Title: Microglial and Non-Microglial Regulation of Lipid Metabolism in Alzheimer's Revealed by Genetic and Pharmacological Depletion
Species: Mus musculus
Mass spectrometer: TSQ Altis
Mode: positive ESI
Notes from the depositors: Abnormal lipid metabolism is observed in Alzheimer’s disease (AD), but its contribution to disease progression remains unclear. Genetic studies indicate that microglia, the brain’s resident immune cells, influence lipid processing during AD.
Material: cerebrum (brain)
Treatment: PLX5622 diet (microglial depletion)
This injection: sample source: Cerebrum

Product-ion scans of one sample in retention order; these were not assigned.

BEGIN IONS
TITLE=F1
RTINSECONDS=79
300.333 4
301.348 17
307.434 4
308.182 6
311.167 7
315.251 39
325.333 4
327.293 44
329.258 40
341.167 10
342.333 7
343.418 7
344.810 9
351.333 8
357.333 8
358.218 21
359.167 11
360.131 12
363.034 34
367.334 23
369.500 8
371.354 5
373.312 12
374.833 3
377.417 18
381.165 12
385.050 24
386.255 100
387.198 15
397.506 16
407.250 6
408.002 4
418.338 5
436.159 59
446.417 4
447.959 24
END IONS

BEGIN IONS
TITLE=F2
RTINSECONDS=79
301.091 10
311.225 92
315.275 27
325.223 28
327.176 37
329.249 45
335.189 6
339.251 16
341.362 7
345.176 24
353.181 21
355.503 12
357.031 100
358.347 39
363.131 47
367.086 29
371.268 10
371.917 7
379.918 30
383.088 37
384.417 29
385.167 8
386.373 62
387.048 10
393.167 21
394.084 8
396.250 7
398.168 11
412.250 22
413.254 10
427.361 23
432.919 16
436.252 29
437.417 12
439.176 13
449.750 10
END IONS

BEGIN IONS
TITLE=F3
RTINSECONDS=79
303.125 19
307.083 4
309.305 33
311.297 29
312.259 18
314.167 51
315.417 18
318.917 19
325.109 46
327.382 27
329.500 4
335.250 11
341.303 100
343.503 85
347.083 21
348.167 3
357.001 63
358.000 10
360.917 23
362.250 10
363.098 26
363.833 6
371.083 23
377.182 38
380.417 20
383.272 8
386.058 19
387.340 17
387.917 10
410.417 12
413.917 40
418.334 37
420.333 5
433.250 8
436.100 39
437.333 12
END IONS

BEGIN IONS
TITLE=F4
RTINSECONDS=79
301.917 17
308.000 23
309.250 8
310.417 24
311.260 75
321.000 10
324.903 21
325.918 50
327.129 32
328.169 17
329.158 61
330.140 40
336.750 13
341.422 10
343.424 18
356.221 12
357.103 61
358.263 11
361.167 17
363.130 94
371.270 12
376.170 19
381.338 16
386.168 36
388.066 47
398.327 47
404.250 12
407.500 35
411.250 33
418.168 34
420.250 15
436.075 100
437.275 14
442.256 9
447.056 17
448.000 9
END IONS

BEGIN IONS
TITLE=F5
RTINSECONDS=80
301.087 6
309.417 7
311.282 43
315.379 12
317.120 6
319.168 6
327.332 21
328.167 7
329.438 6
330.250 6
337.083 14
341.327 8
343.116 30
344.917 8
355.250 13
357.204 25
360.198 37
361.087 44
363.014 100
373.277 8
381.250 9
385.417 17
388.328 27
399.167 5
406.086 12
418.221 7
419.417 29
420.417 4
432.167 33
434.257 6
436.197 23
437.394 26
441.418 21
443.000 6
448.167 23
449.417 4
END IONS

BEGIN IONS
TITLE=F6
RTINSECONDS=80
303.137 24
304.419 21
309.134 24
311.236 41
313.225 13
315.392 35
324.168 31
329.098 23
341.170 26
343.204 100
344.242 30
348.341 28
356.417 14
357.282 61
358.640 27
362.984 91
371.339 20
373.209 29
377.336 34
379.250 23
381.000 26
383.501 24
385.356 16
386.324 43
387.394 33
390.750 18
400.426 31
404.000 15
409.667 13
413.213 21
420.001 14
427.250 30
432.917 36
436.137 41
437.001 20
443.417 15
END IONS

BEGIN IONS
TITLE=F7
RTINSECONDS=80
303.205 12
309.250 25
310.934 61
316.417 11
325.089 12
327.418 15
328.000 17
329.326 30
330.031 21
338.333 29
341.409 48
343.295 17
347.137 100
357.235 75
358.167 21
359.417 31
363.061 95
364.500 9
370.250 10
370.852 15
373.405 33
377.141 11
381.006 9
383.295 36
386.425 90
387.191 36
395.167 13
397.106 73
398.083 15
418.054 22
421.231 17
422.001 19
432.088 16
435.420 52
436.074 96
437.253 25
END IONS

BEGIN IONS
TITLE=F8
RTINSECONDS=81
303.255 32
311.363 86
312.083 8
314.251 16
315.417 8
316.418 14
324.922 12
327.088 54
332.250 17
334.917 13
339.167 21
341.081 34
343.102 91
347.917 11
356.000 10
357.291 58
358.350 24
363.113 100
364.107 43
372.250 12
374.168 40
377.086 38
385.250 17
386.158 97
387.025 35
389.500 25
396.209 42
404.000 16
414.417 28
418.384 16
421.083 29
433.425 17
434.396 15
436.168 31
437.091 25
441.500 21
END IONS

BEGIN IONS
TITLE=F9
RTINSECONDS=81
300.904 25
301.454 30
311.020 42
316.834 35
327.006 13
336.417 6
337.250 8
339.329 8
343.310 29
345.000 6
345.500 7
346.854 10
349.085 31
351.917 12
354.083 4
356.771 9
357.285 40
358.237 27
361.091 8
363.067 60
364.235 7
365.000 14
366.003 6
367.415 35
373.337 7
381.167 21
383.142 41
386.192 100
387.046 39
397.917 7
411.001 19
413.417 22
427.582 28
434.917 8
436.175 19
437.167 5
END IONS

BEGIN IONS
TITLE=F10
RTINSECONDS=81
307.756 10
311.160 85
312.076 85
314.083 17
315.106 42
319.253 10
327.002 28
329.366 34
330.417 11
337.227 33
343.467 11
345.163 30
346.253 22
347.217 42
357.372 20
358.329 18
363.105 100
364.252 33
371.470 15
379.417 10
381.167 15
383.417 12
384.917 18
386.277 49
387.266 21
397.039 69
404.167 24
411.445 18
418.167 14
419.167 22
420.167 18
421.003 14
436.199 21
439.250 55
447.256 32
448.333 38
END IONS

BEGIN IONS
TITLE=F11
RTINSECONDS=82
302.917 17
307.253 24
308.086 18
309.000 8
311.207 66
315.251 34
325.053 9
327.266 30
328.934 14
339.000 21
341.260 11
343.178 69
345.258 25
347.267 30
351.167 35
357.437 62
358.137 54
359.417 21
360.084 14
363.104 67
363.791 61
364.333 58
367.253 22
372.333 16
380.917 9
384.086 15
386.214 100
387.125 77
396.917 14
403.917 22
410.981 35
425.332 26
427.083 8
433.220 16
435.335 40
448.084 22
END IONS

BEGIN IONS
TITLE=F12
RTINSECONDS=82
310.351 14
311.352 51
312.333 18
313.189 16
315.259 29
319.333 37
324.917 10
327.500 28
329.061 83
339.833 9
341.282 40
342.583 24
343.225 26
344.167 11
344.918 22
348.000 36
357.084 28
359.248 56
360.923 13
363.026 50
364.170 18
370.092 13
377.584 13
380.918 24
381.518 21
383.456 32
385.135 44
386.158 100
387.184 45
397.000 31
415.004 27
418.048 26
427.535 40
436.208 94
437.167 10
447.333 13
END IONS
